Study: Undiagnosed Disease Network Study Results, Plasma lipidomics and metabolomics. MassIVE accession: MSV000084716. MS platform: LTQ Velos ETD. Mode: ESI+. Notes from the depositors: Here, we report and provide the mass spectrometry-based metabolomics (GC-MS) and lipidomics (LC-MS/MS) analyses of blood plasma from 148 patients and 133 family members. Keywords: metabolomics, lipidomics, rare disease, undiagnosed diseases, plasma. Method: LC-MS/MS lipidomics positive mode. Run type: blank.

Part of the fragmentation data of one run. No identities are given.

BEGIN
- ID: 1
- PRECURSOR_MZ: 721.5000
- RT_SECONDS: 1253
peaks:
[269.2279,26]
[464.4012,34]
[574.5085,37]
[636.4316,45]
[661.0994,25]
[661.9235,31]
[663.4064,51]
[685.5040,31]
[703.6593,100]
[704.6725,34]
END

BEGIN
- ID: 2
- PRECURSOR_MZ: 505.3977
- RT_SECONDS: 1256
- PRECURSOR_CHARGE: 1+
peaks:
[252.8138,8]
[335.3120,6]
[417.3720,11]
[421.0651,7]
[445.3047,14]
[447.1996,12]
[461.2135,7]
[487.3611,100]
[488.3436,26]
[497.0123,85]
END

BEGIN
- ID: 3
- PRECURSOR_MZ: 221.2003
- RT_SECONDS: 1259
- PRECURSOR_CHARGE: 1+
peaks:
[161.0440,30]
[162.1284,8]
[163.1530,27]
[165.2025,12]
[175.1412,31]
[177.1208,11]
[179.0993,19]
[193.1843,16]
[203.1426,100]
[204.1868,15]
END

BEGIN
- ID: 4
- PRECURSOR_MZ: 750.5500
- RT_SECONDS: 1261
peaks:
[601.3415,27]
[649.7001,29]
[663.3624,78]
[665.2809,66]
[690.5076,72]
[692.5613,32]
[715.6760,31]
[731.9260,81]
[732.6335,100]
[733.5739,79]
END

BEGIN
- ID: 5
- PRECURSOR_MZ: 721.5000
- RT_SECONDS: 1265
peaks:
[184.0730,100]
[329.2707,29]
[357.1442,36]
[371.1557,28]
[373.1193,43]
[464.3094,36]
[503.1697,27]
[613.9651,27]
[660.2729,32]
[710.4681,27]
END

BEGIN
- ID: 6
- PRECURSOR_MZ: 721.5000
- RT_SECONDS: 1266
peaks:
[591.1356,8]
[633.4418,7]
[636.5388,11]
[661.2946,20]
[663.2877,11]
[685.6919,7]
[702.8972,12]
[703.6663,23]
[704.3894,11]
[721.4989,100]
END

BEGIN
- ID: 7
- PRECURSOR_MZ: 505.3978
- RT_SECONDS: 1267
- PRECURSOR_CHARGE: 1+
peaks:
[421.2424,12]
[431.3651,11]
[445.1784,23]
[447.2781,23]
[459.3364,10]
[461.1710,16]
[469.3443,11]
[487.3868,64]
[488.2487,35]
[496.9991,100]
END

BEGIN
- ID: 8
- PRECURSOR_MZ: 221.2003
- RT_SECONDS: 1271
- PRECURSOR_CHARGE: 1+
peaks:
[132.9937,13]
[161.0630,35]
[162.0261,9]
[163.0432,8]
[165.1342,13]
[175.1093,45]
[179.1223,13]
[193.0999,20]
[203.1200,100]
[204.2015,15]
END

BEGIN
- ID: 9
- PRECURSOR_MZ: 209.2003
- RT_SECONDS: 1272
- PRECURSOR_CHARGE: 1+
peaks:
[100.0969,12]
[139.1514,25]
[149.0448,61]
[152.1722,19]
[153.0912,12]
[163.2069,16]
[167.1352,38]
[182.1974,65]
[191.0606,100]
[192.2085,22]
END

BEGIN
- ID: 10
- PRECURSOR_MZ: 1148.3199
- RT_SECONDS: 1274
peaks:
[280.9583,13]
[355.0173,36]
[357.0838,11]
[429.1312,30]
[430.1347,17]
[431.1510,18]
[1090.2793,14]
[1111.4812,17]
[1113.1393,100]
[1130.0745,19]
END

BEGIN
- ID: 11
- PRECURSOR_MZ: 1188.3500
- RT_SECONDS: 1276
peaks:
[854.4500,33]
[922.5356,33]
[948.7650,34]
[1000.4796,33]
[1042.2812,46]
[1048.6073,74]
[1087.2859,49]
[1103.8612,100]
[1106.1235,32]
[1170.9833,52]
END

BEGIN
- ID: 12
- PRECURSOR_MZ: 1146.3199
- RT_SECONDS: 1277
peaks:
[429.0287,42]
[651.1805,10]
[873.3861,8]
[1013.1371,9]
[1016.5826,9]
[1061.4485,12]
[1086.3844,13]
[1110.2206,30]
[1111.3254,100]
[1128.3441,8]
END

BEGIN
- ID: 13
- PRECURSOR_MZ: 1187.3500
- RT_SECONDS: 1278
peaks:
[704.4005,59]
[740.5947,48]
[786.9998,79]
[831.7056,100]
[888.6651,74]
[1102.2869,67]
[1123.6078,81]
[1143.9436,85]
[1149.9321,76]
[1171.0336,76]
END

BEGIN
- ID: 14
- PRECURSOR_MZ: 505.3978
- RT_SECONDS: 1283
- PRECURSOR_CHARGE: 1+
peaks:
[407.2548,12]
[417.3622,17]
[421.2007,16]
[445.3940,33]
[447.2689,19]
[469.4066,14]
[487.3217,100]
[488.3894,23]
[496.8769,63]
[497.4939,28]
END

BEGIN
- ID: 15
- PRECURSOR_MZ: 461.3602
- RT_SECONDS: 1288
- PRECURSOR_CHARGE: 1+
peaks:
[85.0615,38]
[99.0268,44]
[141.0186,85]
[148.9699,16]
[155.0742,63]
[289.0545,100]
[303.1168,87]
[307.1468,42]
[321.1313,37]
[443.3211,13]
END

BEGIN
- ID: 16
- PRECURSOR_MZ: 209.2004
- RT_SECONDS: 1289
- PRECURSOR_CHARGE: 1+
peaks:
[139.1379,10]
[149.0182,66]
[151.1120,10]
[152.1812,18]
[153.0875,16]
[167.1927,44]
[181.2015,12]
[182.1633,51]
[191.0487,100]
[192.1006,12]
END

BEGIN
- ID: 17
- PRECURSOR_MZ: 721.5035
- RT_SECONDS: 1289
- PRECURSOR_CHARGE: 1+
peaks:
[101.9612,72]
[102.0233,71]
[109.0575,72]
[221.9879,69]
[247.8383,67]
[249.1010,78]
[300.2651,72]
[357.1496,100]
[530.1367,66]
[659.2599,74]
END

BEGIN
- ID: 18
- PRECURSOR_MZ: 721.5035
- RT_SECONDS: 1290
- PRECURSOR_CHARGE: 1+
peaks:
[463.5021,23]
[464.4461,30]
[591.4315,31]
[636.2477,27]
[661.5349,100]
[663.3613,57]
[685.4493,29]
[702.8566,54]
[703.5574,78]
[704.4828,35]
END

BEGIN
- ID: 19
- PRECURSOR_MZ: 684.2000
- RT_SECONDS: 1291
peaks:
[149.0445,22]
[221.0839,46]
[225.0424,24]
[239.0945,17]
[281.0505,17]
[341.0168,86]
[355.0692,94]
[359.0276,75]
[400.9835,14]
[429.0873,100]
END

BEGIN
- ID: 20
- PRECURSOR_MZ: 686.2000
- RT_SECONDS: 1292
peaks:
[221.0836,52]
[341.0164,68]
[343.0142,68]
[355.0688,66]
[357.0663,75]
[359.0272,56]
[361.0247,62]
[429.0868,50]
[430.0879,42]
[431.0852,100]
END

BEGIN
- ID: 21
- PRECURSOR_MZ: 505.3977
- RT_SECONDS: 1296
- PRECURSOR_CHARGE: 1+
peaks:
[375.2525,9]
[417.3487,7]
[431.2155,8]
[445.2243,19]
[447.2656,9]
[459.4707,6]
[469.3305,9]
[487.3188,38]
[488.2932,18]
[496.9796,100]
END

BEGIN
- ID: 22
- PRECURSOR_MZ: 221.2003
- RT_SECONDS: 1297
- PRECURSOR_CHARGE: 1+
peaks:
[133.1764,8]
[149.1861,8]
[151.1199,7]
[161.0223,31]
[161.9981,13]
[163.1696,17]
[164.9942,12]
[175.0857,20]
[179.1982,34]
[203.0400,100]
END

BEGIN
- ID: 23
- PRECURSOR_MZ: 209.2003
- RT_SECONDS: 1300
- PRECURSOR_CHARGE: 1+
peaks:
[124.0656,15]
[139.1200,18]
[149.1340,67]
[151.0704,11]
[152.1116,20]
[153.1570,11]
[167.2125,43]
[182.2180,37]
[191.1222,100]
[192.1726,15]
END

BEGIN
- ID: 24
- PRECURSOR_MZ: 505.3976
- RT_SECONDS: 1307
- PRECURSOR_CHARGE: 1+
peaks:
[313.1267,5]
[420.2388,6]
[421.2128,4]
[445.3274,16]
[447.2384,16]
[469.4986,8]
[470.3141,7]
[487.4785,56]
[488.3905,17]
[496.9795,100]
END

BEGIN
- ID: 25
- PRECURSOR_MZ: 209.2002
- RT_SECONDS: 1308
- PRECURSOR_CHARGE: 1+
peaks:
[138.9213,19]
[148.9818,55]
[151.1152,20]
[152.1857,19]
[153.0787,12]
[167.0772,44]
[181.1469,8]
[182.1689,35]
[191.0867,100]
[192.1526,8]
END

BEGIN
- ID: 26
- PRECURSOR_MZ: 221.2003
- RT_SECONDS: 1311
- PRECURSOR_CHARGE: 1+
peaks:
[133.0334,23]
[151.1642,12]
[160.9614,35]
[162.0048,15]
[163.0218,20]
[175.1726,23]
[179.0102,36]
[193.1119,20]
[203.1300,100]
[204.0764,12]
END

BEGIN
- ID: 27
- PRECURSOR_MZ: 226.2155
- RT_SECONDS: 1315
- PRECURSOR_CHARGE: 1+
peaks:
[100.0465,60]
[123.0017,11]
[141.0479,40]
[150.0092,28]
[155.1191,6]
[166.0598,82]
[167.0848,100]
[168.1456,18]
[208.1720,39]
[209.2029,8]
END

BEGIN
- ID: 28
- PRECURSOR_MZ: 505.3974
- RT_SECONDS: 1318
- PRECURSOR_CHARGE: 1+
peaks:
[329.2407,13]
[421.1166,11]
[443.4717,11]
[445.2174,42]
[447.2635,20]
[469.3781,21]
[487.3682,100]
[488.2755,39]
[496.8058,93]
[497.4328,58]
END

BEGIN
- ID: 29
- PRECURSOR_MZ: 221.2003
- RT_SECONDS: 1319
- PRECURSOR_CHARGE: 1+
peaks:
[161.1474,12]
[161.9575,22]
[163.0706,23]
[165.1761,11]
[175.1396,24]
[177.1325,12]
[179.0981,21]
[179.9606,14]
[193.0915,12]
[203.0379,100]
END

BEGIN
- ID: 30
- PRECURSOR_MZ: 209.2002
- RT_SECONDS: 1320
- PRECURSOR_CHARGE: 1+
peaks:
[139.1208,20]
[149.0070,72]
[152.0824,20]
[153.1444,20]
[163.1288,18]
[167.1535,38]
[181.2298,13]
[182.1872,44]
[191.0923,100]
[192.1588,11]
END

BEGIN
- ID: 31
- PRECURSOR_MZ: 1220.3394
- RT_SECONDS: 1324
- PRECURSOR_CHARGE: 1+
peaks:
[281.0261,15]
[340.9787,21]
[355.0371,26]
[429.0945,31]
[430.1040,19]
[503.0591,20]
[504.0977,28]
[1136.4773,20]
[1184.8198,16]
[1186.2043,100]
END

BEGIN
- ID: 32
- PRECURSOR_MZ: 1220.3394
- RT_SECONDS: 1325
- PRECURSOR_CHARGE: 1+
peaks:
[280.9814,12]
[341.0181,14]
[355.0799,39]
[429.0323,44]
[503.0616,25]
[1135.2622,15]
[1176.6266,9]
[1184.4138,33]
[1185.3230,100]
[1202.1166,20]
END

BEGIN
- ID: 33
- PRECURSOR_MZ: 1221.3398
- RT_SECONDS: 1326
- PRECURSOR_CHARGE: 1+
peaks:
[299.1918,28]
[429.2445,86]
[431.2595,39]
[1073.2700,37]
[1132.4174,38]
[1160.4011,42]
[1187.8455,88]
[1188.4878,100]
[1193.8792,31]
[1206.9602,53]
END

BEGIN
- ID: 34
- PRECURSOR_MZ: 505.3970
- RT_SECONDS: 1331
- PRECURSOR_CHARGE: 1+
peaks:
[417.2659,9]
[420.9256,8]
[445.3003,19]
[446.0980,7]
[447.1927,10]
[461.1501,6]
[469.3929,8]
[487.4012,52]
[488.3042,13]
[496.8781,100]
END

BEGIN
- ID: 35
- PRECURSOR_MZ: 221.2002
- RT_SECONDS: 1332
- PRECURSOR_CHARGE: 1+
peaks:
[161.0587,46]
[161.9942,22]
[163.1812,17]
[165.0719,20]
[175.0793,22]
[179.0466,19]
[185.1040,18]
[193.1213,31]
[203.2045,100]
[204.1923,18]
END

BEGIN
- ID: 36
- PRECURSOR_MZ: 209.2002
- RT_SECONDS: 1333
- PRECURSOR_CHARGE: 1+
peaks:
[100.1213,13]
[139.0781,17]
[148.9605,59]
[152.1117,14]
[153.1450,11]
[167.0739,39]
[181.1497,11]
[182.1282,39]
[191.0381,100]
[192.1431,15]
END

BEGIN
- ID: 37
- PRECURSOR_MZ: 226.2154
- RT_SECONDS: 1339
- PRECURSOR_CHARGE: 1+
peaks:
[86.0870,49]
[123.1018,13]
[141.0828,23]
[150.1308,13]
[166.0831,92]
[167.0684,100]
[168.0439,6]
[184.1488,7]
[208.1103,35]
[209.1585,15]
END

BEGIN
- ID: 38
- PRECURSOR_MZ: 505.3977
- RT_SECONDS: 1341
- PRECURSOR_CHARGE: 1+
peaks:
[417.2859,20]
[419.9731,15]
[421.0975,21]
[445.2193,42]
[447.1372,26]
[469.3850,16]
[487.3716,100]
[488.4160,33]
[496.8008,79]
[497.4285,40]
END

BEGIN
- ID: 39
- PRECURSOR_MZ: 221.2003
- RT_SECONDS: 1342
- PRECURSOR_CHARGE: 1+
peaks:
[109.0863,10]
[151.0824,12]
[161.0360,30]
[161.9557,11]
[163.0746,32]
[175.1784,19]
[179.1890,12]
[193.1734,19]
[203.1783,100]
[204.0920,11]
END

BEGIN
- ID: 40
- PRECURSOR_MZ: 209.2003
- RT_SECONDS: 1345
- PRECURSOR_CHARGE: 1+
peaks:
[100.0918,20]
[124.0410,11]
[148.9624,64]
[152.1427,27]
[153.0231,13]
[163.1376,16]
[167.1286,40]
[182.1763,39]
[191.1266,100]
[192.1552,11]
END

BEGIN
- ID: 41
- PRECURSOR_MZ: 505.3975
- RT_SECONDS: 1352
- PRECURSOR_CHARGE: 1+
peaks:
[329.3531,8]
[417.2577,10]
[445.3417,22]
[446.3455,6]
[447.3919,15]
[461.2779,7]
[469.5405,7]
[487.3460,70]
[488.2945,29]
[496.9239,100]
END

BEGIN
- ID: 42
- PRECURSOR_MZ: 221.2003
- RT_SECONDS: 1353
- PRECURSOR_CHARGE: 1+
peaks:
[133.0503,11]
[161.1262,37]
[162.0218,27]
[165.1262,13]
[175.0703,26]
[177.1304,20]
[179.2133,18]
[193.1386,16]
[203.1019,100]
[204.1915,21]
END

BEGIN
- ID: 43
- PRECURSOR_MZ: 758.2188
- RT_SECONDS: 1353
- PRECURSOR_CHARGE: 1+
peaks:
[149.0447,66]
[221.0842,52]
[225.0428,32]
[281.0508,100]
[299.0614,80]
[341.0173,68]
[355.0698,48]
[359.0281,59]
[415.0363,61]
[429.0879,18]
END

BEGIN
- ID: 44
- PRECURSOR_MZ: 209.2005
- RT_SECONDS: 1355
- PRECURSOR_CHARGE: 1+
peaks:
[100.1284,9]
[139.0316,15]
[148.9803,48]
[151.0560,9]
[152.0436,20]
[153.1413,10]
[163.1211,7]
[167.0726,34]
[191.0648,100]
[192.1238,17]
END

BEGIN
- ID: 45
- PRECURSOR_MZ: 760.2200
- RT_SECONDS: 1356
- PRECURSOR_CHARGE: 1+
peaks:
[149.0444,96]
[221.0837,57]
[281.0503,100]
[282.0507,44]
[299.0609,89]
[341.0165,58]
[355.0692,45]
[359.0273,55]
[415.0358,40]
[417.0340,42]
END

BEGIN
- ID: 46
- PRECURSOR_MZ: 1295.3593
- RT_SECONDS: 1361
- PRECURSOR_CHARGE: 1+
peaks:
[355.1216,41]
[356.1094,14]
[357.1339,13]
[429.0406,52]
[430.2670,14]
[431.2180,13]
[504.2011,15]
[505.1685,14]
[1260.5099,54]
[1261.3756,100]
END

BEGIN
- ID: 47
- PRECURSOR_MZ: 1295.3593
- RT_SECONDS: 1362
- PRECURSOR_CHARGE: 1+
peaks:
[340.9670,13]
[354.9566,52]
[356.0740,15]
[429.0120,62]
[430.0815,13]
[502.9243,19]
[503.9525,10]
[577.2434,13]
[1260.2169,100]
[1277.0560,9]
END

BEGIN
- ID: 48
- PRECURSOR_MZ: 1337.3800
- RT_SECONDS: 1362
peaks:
[597.9294,37]
[904.9924,37]
[1167.7113,33]
[1176.2158,35]
[1212.8782,44]
[1277.8220,70]
[1279.0857,38]
[1300.3920,42]
[1319.2837,52]
[1320.1395,100]
END

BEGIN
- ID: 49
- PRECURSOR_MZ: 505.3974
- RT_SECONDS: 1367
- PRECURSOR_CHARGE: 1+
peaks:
[417.1915,22]
[419.9951,10]
[421.1375,18]
[445.3199,25]
[446.3112,9]
[447.2009,24]
[487.3474,88]
[488.3838,28]
[496.2167,18]
[497.0687,100]
END

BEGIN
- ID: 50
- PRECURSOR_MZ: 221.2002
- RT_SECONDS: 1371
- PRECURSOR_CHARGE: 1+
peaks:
[122.9871,4]
[125.0182,10]
[161.2108,29]
[161.9859,23]
[165.1863,15]
[175.0839,31]
[179.0512,12]
[193.2254,8]
[203.2536,100]
[204.2286,12]
END

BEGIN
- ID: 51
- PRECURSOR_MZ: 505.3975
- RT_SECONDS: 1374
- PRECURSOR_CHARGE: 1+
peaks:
[421.2489,15]
[429.0883,13]
[444.7170,10]
[445.4350,25]
[447.3467,20]
[469.3533,9]
[487.3775,100]
[488.4203,28]
[496.9300,79]
[497.5405,33]
END

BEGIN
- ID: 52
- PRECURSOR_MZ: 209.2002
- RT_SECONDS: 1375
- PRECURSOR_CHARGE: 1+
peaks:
[139.1476,20]
[149.0094,74]
[152.1647,29]
[153.1994,17]
[163.1370,13]
[166.1867,12]
[167.0645,40]
[181.0739,11]
[182.1759,56]
[191.0510,100]
END

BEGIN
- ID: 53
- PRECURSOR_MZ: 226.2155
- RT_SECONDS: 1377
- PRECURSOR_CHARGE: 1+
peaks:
[86.1051,60]
[100.0851,61]
[123.0402,10]
[141.0767,30]
[150.0801,24]
[166.0943,82]
[167.1485,100]
[168.1267,8]
[208.2189,26]
[209.2303,11]
END

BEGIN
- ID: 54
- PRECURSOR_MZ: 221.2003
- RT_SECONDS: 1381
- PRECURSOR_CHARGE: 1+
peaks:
[125.0193,14]
[151.0792,13]
[161.0009,40]
[162.0422,23]
[163.0489,24]
[175.2277,23]
[179.0777,51]
[193.1119,18]
[203.1252,100]
[204.1686,23]
END

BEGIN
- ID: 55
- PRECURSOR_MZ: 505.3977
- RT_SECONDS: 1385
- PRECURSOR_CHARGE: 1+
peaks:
[417.1903,10]
[421.0457,11]
[443.4967,12]
[445.1349,32]
[447.1716,24]
[469.4669,10]
[487.3810,73]
[488.2868,20]
[496.7982,100]
[497.4141,25]
END

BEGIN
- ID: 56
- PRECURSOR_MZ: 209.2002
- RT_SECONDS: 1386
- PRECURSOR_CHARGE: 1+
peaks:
[139.0268,19]
[148.9653,75]
[151.0999,17]
[152.1203,39]
[153.1285,14]
[163.1086,19]
[167.0450,43]
[182.1618,69]
[191.0528,100]
[192.1845,18]
END

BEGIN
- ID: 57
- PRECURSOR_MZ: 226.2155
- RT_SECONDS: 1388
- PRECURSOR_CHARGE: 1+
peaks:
[100.0772,51]
[123.1150,15]
[141.0114,38]
[150.1273,22]
[166.0889,87]
[167.1182,100]
[169.1760,7]
[180.1125,6]
[208.1628,35]
[209.1500,12]
END

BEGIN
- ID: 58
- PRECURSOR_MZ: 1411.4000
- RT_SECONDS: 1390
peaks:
[936.8027,45]
[1059.3379,61]
[1068.9609,54]
[1260.3046,49]
[1311.1019,50]
[1348.5050,80]
[1360.9646,52]
[1383.7906,46]
[1391.1523,53]
[1393.0513,100]
END

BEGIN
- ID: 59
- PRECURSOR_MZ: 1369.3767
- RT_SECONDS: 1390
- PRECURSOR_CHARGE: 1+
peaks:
[355.0643,24]
[356.1306,11]
[357.1709,13]
[429.1663,35]
[430.1392,14]
[431.1155,13]
[503.1970,11]
[504.2852,10]
[1318.4421,10]
[1335.2606,100]
END

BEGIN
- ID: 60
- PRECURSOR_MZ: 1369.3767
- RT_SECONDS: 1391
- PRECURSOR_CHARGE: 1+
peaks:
[281.2307,12]
[341.0277,17]
[355.1157,35]
[429.1445,50]
[503.2996,29]
[1112.5884,13]
[1333.3680,27]
[1334.4050,100]
[1339.2664,18]
[1351.8843,18]
END

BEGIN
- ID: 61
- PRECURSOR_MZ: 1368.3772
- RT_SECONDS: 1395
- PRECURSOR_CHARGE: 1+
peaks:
[341.0663,50]
[354.9777,51]
[429.2624,41]
[445.1777,23]
[577.1468,21]
[1305.6508,33]
[1331.8036,24]
[1332.6534,72]
[1333.4081,100]
[1337.3304,27]
END

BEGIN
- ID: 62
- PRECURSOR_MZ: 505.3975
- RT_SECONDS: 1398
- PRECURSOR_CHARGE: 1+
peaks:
[329.2632,12]
[421.0172,18]
[445.2594,46]
[447.1361,29]
[459.2638,15]
[469.3421,12]
[487.3809,100]
[488.2833,24]
[496.8095,77]
[497.4634,42]
END

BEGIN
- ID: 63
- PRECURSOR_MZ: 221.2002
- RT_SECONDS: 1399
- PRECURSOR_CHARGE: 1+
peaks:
[123.1349,15]
[161.0026,52]
[161.9540,21]
[163.1063,38]
[164.1602,17]
[175.1704,23]
[179.0897,28]
[193.1968,14]
[203.1840,100]
[204.1880,34]
END

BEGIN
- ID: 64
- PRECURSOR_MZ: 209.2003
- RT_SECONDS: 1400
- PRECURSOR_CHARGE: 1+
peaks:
[124.1267,9]
[139.0469,16]
[148.9860,64]
[151.0742,12]
[152.1343,21]
[153.1127,17]
[163.0834,11]
[167.0726,33]
[191.0381,100]
[192.1435,23]
END

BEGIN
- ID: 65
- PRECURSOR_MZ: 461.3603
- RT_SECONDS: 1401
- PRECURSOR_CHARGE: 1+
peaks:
[85.0779,43]
[99.0258,47]
[141.0299,100]
[148.9207,13]
[155.0070,67]
[289.0346,98]
[303.0679,90]
[307.1245,44]
[321.1027,38]
[443.2839,14]
END

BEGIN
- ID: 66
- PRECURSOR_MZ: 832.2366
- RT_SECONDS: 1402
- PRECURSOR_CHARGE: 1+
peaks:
[149.0446,30]
[221.0839,43]
[225.0425,17]
[281.0505,42]
[285.0091,21]
[299.0610,34]
[341.0169,23]
[355.0692,100]
[359.0278,20]
[415.0359,25]
END

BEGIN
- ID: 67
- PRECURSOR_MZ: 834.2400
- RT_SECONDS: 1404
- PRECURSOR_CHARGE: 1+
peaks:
[149.0443,65]
[221.0836,70]
[225.0421,29]
[281.0503,61]
[285.0086,32]
[299.0608,45]
[341.0162,26]
[355.0689,100]
[356.0692,48]
[357.0664,70]
END

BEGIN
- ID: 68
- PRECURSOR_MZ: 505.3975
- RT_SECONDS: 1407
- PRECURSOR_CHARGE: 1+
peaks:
[365.3407,13]
[445.4236,44]
[446.4445,18]
[447.3287,22]
[469.3875,17]
[470.4370,16]
[487.4668,85]
[488.4150,43]
[496.9183,100]
[497.5306,31]
END

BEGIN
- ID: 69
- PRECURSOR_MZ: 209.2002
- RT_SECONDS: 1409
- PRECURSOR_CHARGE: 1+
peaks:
[124.1212,10]
[135.1574,6]
[139.0320,25]
[149.0933,63]
[152.1896,20]
[153.1471,16]
[163.1096,19]
[167.0846,33]
[191.0156,100]
[192.1637,18]
END

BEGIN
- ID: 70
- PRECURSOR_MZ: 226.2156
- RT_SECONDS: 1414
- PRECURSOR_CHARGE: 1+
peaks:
[86.0743,50]
[100.0829,43]
[123.0903,13]
[141.0785,40]
[150.0011,16]
[166.0640,100]
[167.1099,100]
[168.1750,7]
[208.1724,26]
[209.1513,17]
END

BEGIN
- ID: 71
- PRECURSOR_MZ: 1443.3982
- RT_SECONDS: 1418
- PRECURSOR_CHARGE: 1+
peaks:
[354.9690,20]
[429.0463,32]
[431.1568,14]
[503.1042,14]
[505.1596,14]
[1359.2620,14]
[1393.1279,19]
[1407.4851,15]
[1408.2955,31]
[1409.2090,100]
END

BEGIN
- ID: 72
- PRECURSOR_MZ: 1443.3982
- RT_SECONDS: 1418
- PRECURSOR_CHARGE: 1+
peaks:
[325.0332,13]
[341.0270,12]
[355.0355,39]
[371.1246,15]
[429.0344,23]
[430.1098,24]
[503.0510,21]
[504.1766,11]
[1407.1877,43]
[1408.3816,100]
END

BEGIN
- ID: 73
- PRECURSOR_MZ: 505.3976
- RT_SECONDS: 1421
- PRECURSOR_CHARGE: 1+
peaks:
[265.2311,8]
[283.1178,8]
[417.1096,9]
[421.1840,8]
[445.3553,23]
[447.2874,19]
[487.3754,75]
[488.3448,34]
[496.2504,12]
[497.0723,100]
END

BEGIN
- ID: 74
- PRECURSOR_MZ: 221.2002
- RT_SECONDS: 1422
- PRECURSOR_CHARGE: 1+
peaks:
[147.1387,10]
[160.9978,42]
[161.9084,22]
[163.1209,13]
[165.1481,10]
[175.2262,13]
[177.1664,13]
[193.1285,16]
[203.1352,100]
[204.1162,16]
END

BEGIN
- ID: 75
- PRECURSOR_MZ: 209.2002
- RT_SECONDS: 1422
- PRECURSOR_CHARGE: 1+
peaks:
[100.1060,16]
[124.1381,11]
[139.0810,23]
[148.9203,42]
[152.0626,28]
[153.1364,15]
[166.9537,36]
[182.1363,50]
[191.0368,100]
[192.1653,14]
END

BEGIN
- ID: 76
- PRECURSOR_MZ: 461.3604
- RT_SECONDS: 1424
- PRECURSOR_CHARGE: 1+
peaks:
[85.0356,40]
[99.0350,39]
[141.0150,86]
[148.9434,13]
[155.0266,70]
[289.0451,100]
[303.0905,86]
[307.1156,47]
[321.1823,39]
[443.3131,11]
END

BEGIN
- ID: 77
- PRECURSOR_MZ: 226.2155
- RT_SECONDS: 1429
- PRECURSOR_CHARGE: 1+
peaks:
[86.0793,61]
[100.0611,53]
[123.1350,8]
[141.0424,42]
[150.1789,19]
[166.0719,93]
[167.1331,100]
[168.0844,8]
[208.0951,39]
[209.2031,11]
END

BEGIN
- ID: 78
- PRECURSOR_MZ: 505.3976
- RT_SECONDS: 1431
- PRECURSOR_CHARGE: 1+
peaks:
[253.0727,8]
[329.2963,8]
[443.3304,8]
[445.4453,16]
[446.4235,17]
[447.2411,12]
[469.4579,8]
[487.3776,73]
[488.3889,23]
[497.0614,100]
END

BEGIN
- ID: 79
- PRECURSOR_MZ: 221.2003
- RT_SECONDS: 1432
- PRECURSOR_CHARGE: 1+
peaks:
[125.0456,12]
[161.0337,55]
[161.9270,28]
[175.1197,34]
[179.1590,20]
[180.0020,16]
[188.9377,11]
[193.1062,24]
[203.2298,100]
[204.2137,27]
END

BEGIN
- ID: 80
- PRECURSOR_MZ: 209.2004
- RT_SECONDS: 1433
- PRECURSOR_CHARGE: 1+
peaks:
[100.0893,16]
[124.0869,13]
[139.0367,22]
[148.9436,82]
[151.0765,10]
[152.0952,25]
[167.0110,41]
[182.1608,80]
[191.0785,100]
[192.1931,12]
END

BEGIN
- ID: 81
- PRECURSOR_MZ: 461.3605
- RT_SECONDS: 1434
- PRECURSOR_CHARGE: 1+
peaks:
[85.0952,39]
[99.0298,47]
[141.0286,93]
[148.9794,12]
[155.0371,66]
[289.0135,100]
[303.0299,92]
[307.1286,44]
[321.1508,34]
[443.2166,19]
END

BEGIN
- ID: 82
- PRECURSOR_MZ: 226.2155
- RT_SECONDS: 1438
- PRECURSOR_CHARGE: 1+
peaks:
[86.0799,44]
[100.0999,37]
[122.0909,7]
[123.1412,10]
[141.1336,30]
[150.0522,18]
[166.0542,100]
[167.1377,83]
[208.1782,36]
[209.1922,9]
END

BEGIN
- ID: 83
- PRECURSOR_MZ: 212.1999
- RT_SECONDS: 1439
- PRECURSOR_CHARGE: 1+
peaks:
[100.0674,85]
[123.0873,41]
[127.1255,13]
[141.1418,100]
[152.0608,81]
[154.1940,18]
[155.1684,17]
[170.0916,26]
[194.1107,54]
[195.1727,33]
END

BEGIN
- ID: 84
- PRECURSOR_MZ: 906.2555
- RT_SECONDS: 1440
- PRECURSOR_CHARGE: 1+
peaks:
[149.0444,47]
[221.0837,67]
[225.0422,38]
[281.0503,47]
[285.0089,28]
[299.0609,39]
[341.0166,74]
[355.0689,100]
[359.0274,67]
[429.0870,33]
END

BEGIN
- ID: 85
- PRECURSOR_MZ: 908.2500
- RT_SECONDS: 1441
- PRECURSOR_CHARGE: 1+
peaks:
[149.0444,69]
[221.0837,91]
[225.0422,52]
[281.0505,54]
[299.0607,43]
[341.0166,74]
[355.0689,100]
[356.0696,49]
[357.0664,58]
[359.0274,69]
END

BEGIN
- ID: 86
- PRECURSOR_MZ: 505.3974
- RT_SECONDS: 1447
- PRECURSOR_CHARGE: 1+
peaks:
[253.1268,13]
[329.2881,13]
[445.2383,43]
[447.3237,43]
[461.0544,19]
[469.2999,13]
[487.4519,98]
[488.3167,33]
[496.8666,100]
[497.4927,23]
END

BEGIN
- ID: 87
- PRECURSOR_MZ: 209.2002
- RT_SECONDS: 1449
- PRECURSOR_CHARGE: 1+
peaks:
[124.0970,14]
[139.0520,26]
[148.9659,52]
[151.1498,9]
[152.1068,31]
[167.0566,33]
[181.1356,10]
[182.2168,54]
[191.0582,100]
[192.1002,17]
END

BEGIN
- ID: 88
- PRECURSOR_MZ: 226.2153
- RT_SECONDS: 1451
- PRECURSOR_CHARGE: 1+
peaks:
[86.1125,62]
[100.1087,62]
[141.1133,32]
[164.2084,4]
[165.0697,8]
[166.1109,100]
[167.1595,95]
[184.1959,6]
[208.1360,42]
[209.2310,17]
END

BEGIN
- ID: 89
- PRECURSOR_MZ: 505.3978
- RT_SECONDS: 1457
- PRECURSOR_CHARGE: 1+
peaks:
[283.1690,10]
[417.0838,10]
[420.2271,9]
[421.1754,10]
[445.2123,28]
[447.2623,24]
[469.3617,11]
[487.4032,72]
[488.3865,23]
[497.0926,100]
END

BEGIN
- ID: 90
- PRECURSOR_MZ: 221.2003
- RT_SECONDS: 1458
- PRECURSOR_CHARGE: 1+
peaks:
[109.1258,14]
[150.1077,18]
[161.0217,47]
[162.0453,53]
[165.1002,19]
[175.1966,30]
[177.1803,18]
[179.1085,39]
[203.0929,100]
[204.1773,23]
END

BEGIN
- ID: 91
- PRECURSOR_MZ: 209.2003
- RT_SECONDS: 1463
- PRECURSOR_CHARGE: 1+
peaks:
[123.0723,7]
[124.1430,12]
[139.0912,28]
[149.0087,67]
[152.1369,38]
[153.1990,15]
[166.1892,12]
[167.0538,42]
[182.2313,80]
[191.0619,100]
END

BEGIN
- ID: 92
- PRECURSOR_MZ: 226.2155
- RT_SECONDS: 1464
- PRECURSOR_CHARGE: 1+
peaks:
[86.1132,66]
[100.0551,43]
[123.0765,7]
[141.0121,37]
[150.0376,15]
[166.0340,97]
[167.0773,100]
[168.1940,8]
[184.1851,7]
[208.1298,32]
END

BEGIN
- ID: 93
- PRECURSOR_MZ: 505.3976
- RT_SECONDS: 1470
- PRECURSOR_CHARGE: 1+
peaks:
[283.0377,16]
[329.2831,12]
[420.0814,14]
[445.3275,30]
[447.3475,26]
[449.0662,15]
[461.4265,12]
[487.3210,95]
[488.3999,33]
[497.0367,100]
END

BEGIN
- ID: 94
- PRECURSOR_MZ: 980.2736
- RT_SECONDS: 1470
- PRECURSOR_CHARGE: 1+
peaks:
[149.0446,79]
[221.0840,96]
[225.0426,60]
[281.0507,100]
[285.0092,38]
[299.0612,84]
[341.0170,94]
[355.0694,89]
[359.0278,86]
[415.0359,49]
END

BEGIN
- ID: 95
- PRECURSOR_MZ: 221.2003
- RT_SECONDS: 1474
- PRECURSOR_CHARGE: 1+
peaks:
[111.0434,14]
[161.1128,52]
[161.9544,34]
[162.9874,15]
[164.0831,14]
[165.0694,20]
[175.1670,14]
[193.1357,27]
[203.1392,100]
[204.1241,25]
END

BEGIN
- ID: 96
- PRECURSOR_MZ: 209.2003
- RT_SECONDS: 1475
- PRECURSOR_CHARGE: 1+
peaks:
[124.0786,10]
[139.0412,21]
[148.9670,67]
[152.1608,26]
[153.1607,22]
[163.1079,10]
[167.0923,49]
[182.2220,81]
[191.0277,100]
[192.1732,25]
END

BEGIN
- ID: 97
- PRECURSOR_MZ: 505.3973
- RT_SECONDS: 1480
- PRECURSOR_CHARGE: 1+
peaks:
[417.3831,10]
[421.0905,11]
[445.3001,18]
[447.2951,19]
[461.3011,7]
[469.4568,10]
[487.4289,100]
[488.3051,34]
[496.8751,71]
[497.5242,34]
END

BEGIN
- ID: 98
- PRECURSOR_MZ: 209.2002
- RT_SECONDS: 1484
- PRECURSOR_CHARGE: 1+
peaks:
[124.1677,11]
[139.0754,24]
[149.0133,73]
[152.1275,35]
[153.1100,17]
[163.1053,9]
[167.1149,38]
[182.1919,80]
[191.1452,100]
[192.2265,23]
END

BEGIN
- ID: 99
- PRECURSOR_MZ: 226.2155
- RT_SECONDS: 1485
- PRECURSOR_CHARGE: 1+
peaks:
[100.0501,51]
[122.0568,5]
[123.0282,9]
[141.1593,24]
[150.1696,21]
[166.0805,100]
[167.1228,66]
[184.1551,11]
[208.1335,29]
[209.1848,14]
END

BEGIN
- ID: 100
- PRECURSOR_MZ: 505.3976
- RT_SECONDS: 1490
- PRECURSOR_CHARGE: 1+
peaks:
[419.9929,17]
[421.2741,13]
[445.3579,31]
[447.2496,19]
[463.1033,14]
[469.3969,15]
[487.4890,100]
[488.3921,35]
[496.8242,77]
[497.5073,35]
END

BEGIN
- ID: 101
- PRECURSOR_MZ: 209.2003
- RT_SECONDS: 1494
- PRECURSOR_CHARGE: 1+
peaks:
[124.0437,14]
[139.0324,27]
[148.9928,52]
[151.1039,13]
[152.1574,32]
[166.1724,13]
[167.0803,39]
[182.2228,94]
[191.0391,100]
[192.2337,15]
END

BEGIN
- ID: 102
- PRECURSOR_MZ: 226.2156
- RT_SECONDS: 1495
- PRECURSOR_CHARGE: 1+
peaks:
[100.0410,54]
[123.1212,10]
[141.0720,28]
[150.0778,21]
[166.1201,100]
[167.1604,85]
[168.1515,7]
[169.1934,6]
[208.1964,26]
[209.2413,9]
END

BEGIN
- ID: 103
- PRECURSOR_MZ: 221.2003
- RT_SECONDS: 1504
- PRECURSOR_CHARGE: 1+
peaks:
[161.0019,63]
[161.9227,50]
[163.1625,29]
[165.1176,25]
[175.1552,27]
[177.0888,22]
[179.0819,22]
[180.1526,20]
[193.1035,55]
[203.1152,100]
END

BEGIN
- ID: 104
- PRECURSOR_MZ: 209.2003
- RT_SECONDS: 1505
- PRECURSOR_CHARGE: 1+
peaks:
[100.0248,13]
[139.0257,24]
[149.0056,59]
[152.1471,26]
[153.1154,13]
[163.1608,9]
[167.0433,33]
[182.1425,59]
[191.0473,100]
[192.1721,20]
END

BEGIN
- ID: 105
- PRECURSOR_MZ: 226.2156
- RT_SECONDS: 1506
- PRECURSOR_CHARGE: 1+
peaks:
[100.0704,43]
[123.1042,8]
[141.1061,27]
[150.0380,13]
[165.1184,5]
[166.0479,100]
[167.1184,88]
[168.0762,8]
[208.1954,20]
[209.1366,10]
END

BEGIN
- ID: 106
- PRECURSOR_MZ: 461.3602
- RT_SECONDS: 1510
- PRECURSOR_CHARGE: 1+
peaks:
[85.1072,41]
[99.0431,47]
[141.0303,83]
[148.9836,12]
[155.0531,67]
[289.0744,100]
[303.1347,81]
[307.1762,42]
[321.1985,32]
[443.4171,15]
END

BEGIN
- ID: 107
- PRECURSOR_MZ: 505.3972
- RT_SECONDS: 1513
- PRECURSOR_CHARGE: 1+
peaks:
[253.1456,11]
[417.3524,9]
[445.4479,28]
[447.1521,28]
[461.5092,9]
[469.4399,16]
[470.3631,10]
[487.4896,83]
[488.4564,30]
[497.1688,100]
END

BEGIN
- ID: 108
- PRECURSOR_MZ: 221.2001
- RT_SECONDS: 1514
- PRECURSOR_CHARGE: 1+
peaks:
[136.1689,9]
[161.0955,30]
[162.0420,23]
[163.0729,20]
[175.1320,19]
[177.1547,11]
[179.1341,27]
[193.2106,10]
[203.1557,100]
[204.2456,10]
END

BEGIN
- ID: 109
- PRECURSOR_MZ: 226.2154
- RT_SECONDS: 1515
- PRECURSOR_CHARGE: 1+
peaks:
[86.0836,56]
[100.0533,42]
[123.0749,11]
[141.0676,27]
[150.0360,14]
[166.0629,100]
[167.0954,76]
[184.1743,12]
[208.2518,22]
[209.2303,10]
END

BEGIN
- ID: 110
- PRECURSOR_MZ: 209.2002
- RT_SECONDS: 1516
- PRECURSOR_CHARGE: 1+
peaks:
[100.0712,20]
[124.0331,12]
[139.1618,17]
[148.9477,51]
[152.0636,29]
[153.1345,13]
[167.0377,33]
[182.1357,59]
[191.0243,100]
[192.1311,20]
END

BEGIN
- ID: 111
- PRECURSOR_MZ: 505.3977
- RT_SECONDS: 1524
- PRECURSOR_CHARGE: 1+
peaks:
[253.0901,7]
[417.2528,9]
[431.2208,10]
[445.2182,17]
[447.1083,17]
[469.4200,7]
[470.3005,7]
[487.3429,63]
[488.3498,23]
[496.9282,100]
END

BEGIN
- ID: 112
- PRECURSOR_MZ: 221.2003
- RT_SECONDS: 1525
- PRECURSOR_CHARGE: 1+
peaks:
[123.0998,14]
[161.0327,28]
[162.0907,23]
[163.0462,13]
[175.1825,18]
[179.1925,13]
[180.0641,16]
[193.0484,20]
[203.0952,100]
[204.1614,16]
END

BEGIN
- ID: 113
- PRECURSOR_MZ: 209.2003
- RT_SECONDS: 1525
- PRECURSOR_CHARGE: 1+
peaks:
[100.0780,13]
[138.9919,29]
[149.0484,65]
[151.1395,13]
[152.1232,31]
[153.1581,19]
[166.1484,11]
[167.0199,35]
[182.2164,60]
[191.1453,100]
END

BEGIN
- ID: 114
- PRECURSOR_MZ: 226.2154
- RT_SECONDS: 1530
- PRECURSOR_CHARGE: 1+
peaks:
[72.0992,8]
[100.0650,45]
[123.1227,8]
[141.1573,25]
[150.0643,17]
[166.0247,100]
[167.0907,89]
[183.9598,8]
[208.1199,28]
[209.2306,9]
END

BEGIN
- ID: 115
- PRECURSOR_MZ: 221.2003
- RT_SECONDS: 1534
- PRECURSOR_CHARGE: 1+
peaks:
[113.0846,13]
[161.1227,63]
[162.0349,24]
[162.9911,25]
[164.9886,26]
[175.2202,25]
[179.1357,20]
[193.1833,14]
[203.1058,100]
[204.2310,17]
END

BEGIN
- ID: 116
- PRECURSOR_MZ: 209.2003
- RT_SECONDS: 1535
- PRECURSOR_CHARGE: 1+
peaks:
[139.0508,37]
[148.9878,66]
[152.0821,38]
[153.0651,19]
[166.9932,54]
[173.0913,8]
[181.1576,9]
[182.1732,100]
[191.1288,92]
[192.1151,19]
END

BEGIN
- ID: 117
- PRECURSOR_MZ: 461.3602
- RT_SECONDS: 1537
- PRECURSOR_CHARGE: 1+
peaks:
[99.0280,48]
[141.0244,80]
[148.9775,12]
[155.0009,63]
[288.1495,11]
[289.0812,100]
[303.1440,79]
[307.1317,40]
[321.1357,38]
[443.2654,17]
END

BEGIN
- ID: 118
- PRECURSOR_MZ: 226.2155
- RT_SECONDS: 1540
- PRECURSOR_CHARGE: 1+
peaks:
[86.0860,54]
[100.1022,42]
[123.1297,9]
[141.1335,29]
[150.0845,16]
[166.1425,100]
[167.1325,79]
[168.1626,13]
[208.1366,26]
[209.1816,14]
END
